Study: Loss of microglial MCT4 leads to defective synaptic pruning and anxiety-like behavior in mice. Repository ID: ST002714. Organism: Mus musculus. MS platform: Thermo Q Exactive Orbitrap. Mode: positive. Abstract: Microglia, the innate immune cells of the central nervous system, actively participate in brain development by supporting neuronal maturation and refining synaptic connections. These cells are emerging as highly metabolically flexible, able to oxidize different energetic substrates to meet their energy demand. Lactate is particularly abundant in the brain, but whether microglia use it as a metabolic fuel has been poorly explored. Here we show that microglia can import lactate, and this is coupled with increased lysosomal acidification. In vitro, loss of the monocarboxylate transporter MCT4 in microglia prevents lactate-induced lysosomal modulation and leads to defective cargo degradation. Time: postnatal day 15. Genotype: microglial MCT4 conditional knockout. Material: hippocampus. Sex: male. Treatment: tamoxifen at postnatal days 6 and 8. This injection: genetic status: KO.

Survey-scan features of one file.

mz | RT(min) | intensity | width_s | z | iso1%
323.888 | 0.03 | 3.4e4 | 3 | - | -
112.520 | 0.04 | 4.2e4 | 4 | - | -
227.128 | 0.05 | 2.9e4 | 2 | - | -
97.534 | 0.05 | 3.5e4 | 3 | - | -
67.510 | 0.06 | 3.6e4 | 3 | - | -
117.970 | 0.07 | 3.4e4 | 3 | - | -
82.014 | 0.07 | 3.0e4 | 3 | - | -
348.071 | 0.08 | 3.6e4 | 10 | - | -
206.939 | 0.08 | 3.3e4 | 1 | - | -
72.045 | 0.08 | 3.2e4 | 2 | - | -
188.458 | 0.08 | 3.0e4 | 5 | - | -
183.982 | 0.09 | 4.8e4 | 34 | - | -
141.965 | 0.09 | 4.2e4 | 5 | - | -
260.924 | 0.09 | 3.6e4 | 8 | - | -
225.996 | 0.09 | 3.3e4 | 5 | - | -
104.512 | 0.09 | 3.2e4 | 3 | - | -
102.128 | 0.09 | 3.1e4 | 5 | - | -
89.002 | 0.09 | 2.9e4 | 2 | - | -
105.520 | 0.10 | 4.6e4 | 4 | - | -
434.852 | 0.10 | 3.1e4 | 5 | - | -
189.980 | 0.10 | 2.8e4 | 7 | - | -
86.007 | 0.10 | 2.7e4 | 3 | - | -
68.993 | 0.10 | 3.4e5 | 5 | - | -
141.953 | 0.10 | 5.7e4 | 9 | - | -
273.954 | 0.10 | 4.7e4 | 1 | - | -
98.060 | 0.10 | 4.0e4 | 5 | - | -
275.960 | 0.10 | 3.7e4 | 9 | - | -
227.128 | 0.10 | 3.4e4 | 5 | - | -
85.029 | 0.10 | 3.0e4 | 6 | - | -
228.233 | 0.10 | 3.0e4 | 1 | - | -
112.520 | 0.11 | 4.4e4 | 2 | - | -
131.969 | 0.11 | 4.3e4 | 3 | - | -
104.107 | 0.11 | 4.0e4 | 2 | - | -
141.994 | 0.11 | 3.7e4 | 6 | - | -
371.036 | 0.11 | 3.6e4 | 9 | - | -
130.982 | 0.11 | 2.7e4 | 5 | - | -
154.984 | 0.12 | 1.5e5 | 4 | - | -
111.023 | 0.12 | 7.1e4 | 3 | - | -
199.076 | 0.12 | 4.4e4 | 29 | - | -
153.033 | 0.12 | 3.7e4 | 3 | - | -
135.117 | 0.12 | 2.6e4 | 3 | - | -
181.123 | 0.13 | 5.0e4 | 11 | - | -
269.921 | 0.13 | 3.7e4 | 9 | - | -
210.933 | 0.13 | 3.6e4 | 5 | - | -
226.016 | 0.13 | 3.6e4 | 7 | - | -
227.164 | 0.13 | 3.1e4 | 3 | - | -
190.979 | 0.13 | 2.6e4 | 3 | - | -
124.040 | 0.13 | 5.6e4 | 6 | - | -
111.023 | 0.14 | 8.2e4 | 7 | - | -
131.979 | 0.14 | 5.7e4 | 6 | - | -
181.084 | 0.14 | 4.1e4 | 13 | - | -
104.532 | 0.14 | 4.1e4 | 9 | - | -
246.862 | 0.14 | 3.8e4 | 4 | - | -
181.015 | 0.14 | 3.4e4 | 6 | - | -
318.887 | 0.14 | 3.4e4 | 2 | - | -
185.154 | 0.14 | 2.8e4 | 6 | - | -
197.154 | 0.14 | 3.0e4 | 8 | - | -
143.963 | 0.15 | 3.6e4 | 3 | - | -
109.065 | 0.16 | 3.8e4 | 5 | - | -
131.969 | 0.16 | 3.8e4 | 4 | - | -
100.029 | 0.16 | 3.6e4 | 3 | - | -
131.082 | 0.16 | 2.7e4 | 2 | - | -
129.053 | 0.16 | 2.6e4 | 5 | - | -
110.016 | 0.16 | 2.0e5 | 14 | - | -
94.521 | 0.16 | 3.8e4 | 5 | - | -
120.015 | 0.16 | 3.6e4 | 3 | - | -
110.009 | 0.16 | 3.2e4 | 3 | - | -
167.006 | 0.16 | 2.9e4 | 2 | - | -
88.953 | 0.16 | 2.7e4 | 2 | - | -
83.058 | 0.17 | 7.8e4 | 9 | - | -
112.520 | 0.17 | 5.5e4 | 5 | - | -
174.999 | 0.17 | 5.1e4 | 3 | - | -
131.011 | 0.17 | 2.8e4 | 4 | - | -
133.975 | 0.17 | 8.4e4 | 4 | - | -
124.039 | 0.17 | 5.1e4 | 3 | - | -
129.959 | 0.17 | 3.6e4 | 3 | - | -
157.029 | 0.17 | 3.2e4 | 2 | - | -
119.957 | 0.17 | 2.9e4 | 6 | - | -
99.015 | 0.18 | 3.9e4 | 5 | - | -
83.039 | 0.18 | 3.5e4 | 4 | - | -
100.112 | 0.18 | 2.8e4 | 3 | - | -
119.014 | 0.18 | 2.7e4 | 1 | - | -
97.534 | 0.18 | 3.1e4 | 6 | - | -
154.942 | 0.19 | 2.5e4 | 3 | - | -
215.016 | 0.19 | 4.1e4 | 4 | - | -
141.965 | 0.19 | 3.8e4 | 4 | - | -
143.107 | 0.19 | 2.7e4 | 6 | - | -
167.982 | 0.19 | 2.3e4 | 2 | - | -
199.169 | 0.20 | 3.9e4 | 9 | - | -
208.944 | 0.20 | 3.4e4 | 7 | - | -
227.128 | 0.20 | 3.2e4 | 4 | - | -
98.060 | 0.20 | 3.2e4 | 5 | - | -
107.951 | 0.20 | 3.0e4 | 9 | - | -
77.999 | 0.21 | 5.9e5 | 24 | - | -
133.975 | 0.21 | 8.1e4 | 4 | - | -
131.979 | 0.21 | 4.6e4 | 6 | - | -
111.055 | 0.21 | 3.2e4 | 3 | - | -
142.967 | 0.21 | 2.6e4 | 3 | - | -
249.970 | 0.21 | 2.6e4 | 2 | - | -
138.986 | 0.21 | 4.4e4 | 24 | - | -
